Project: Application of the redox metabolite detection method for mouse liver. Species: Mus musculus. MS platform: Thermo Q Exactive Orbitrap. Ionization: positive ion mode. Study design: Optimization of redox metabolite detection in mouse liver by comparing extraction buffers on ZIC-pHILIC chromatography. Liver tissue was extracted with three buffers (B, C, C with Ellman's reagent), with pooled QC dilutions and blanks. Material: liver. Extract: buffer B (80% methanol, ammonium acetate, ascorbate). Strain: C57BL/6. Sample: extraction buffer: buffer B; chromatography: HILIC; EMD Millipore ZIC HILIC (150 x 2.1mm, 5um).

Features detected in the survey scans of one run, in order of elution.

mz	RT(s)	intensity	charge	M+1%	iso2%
202.119	357	1.2e5	-	-	-
358.980	357	1.0e5	-	-	-
372.066	357	9.4e4	-	-	-
188.092	357	8.1e4	-	-	-
119.035	357	8.0e4	-	-	-
374.063	357	7.3e4	-	-	-
359.103	357	7.3e4	-	-	-
357.188	357	7.1e4	-	-	-
468.389	357	7.1e4	-	-	-
399.347	357	6.9e4	-	-	-
202.992	357	5.9e4	-	-	-
259.092	357	5.8e4	-	-	-
400.305	357	5.1e4	-	-	-
372.151	357	5.1e4	-	-	-
101.060	357	5.0e4	-	-	-
319.284	357	4.9e4	-	-	-
236.113	357	4.7e4	-	-	-
130.086	359	2.1e5	-	-	-
787.602	359	1.7e5	-	-	-
532.385	359	1.6e5	1	42	-
361.366	359	1.6e5	-	-	-
497.133	359	1.4e5	-	-	-
664.462	359	1.3e5	-	-	-
409.183	359	1.2e5	-	-	-
482.405	359	1.2e5	-	-	-
526.431	359	7.9e4	-	-	-
471.105	359	7.6e4	-	-	-
556.442	359	6.8e4	-	-	-
291.253	359	5.3e4	-	-	-
270.315	359	4.4e4	-	-	-
305.303	359	4.4e4	-	-	-
143.040	359	3.6e4	-	-	-
118.077	360	2.0e5	-	-	-
321.202	360	1.4e5	-	-	-
92.110	360	1.0e5	-	-	-
444.332	360	9.5e4	-	-	-
373.061	360	8.7e4	-	-	-
465.377	360	8.4e4	-	-	-
570.456	360	7.0e4	-	-	-
234.185	360	6.5e4	-	-	-
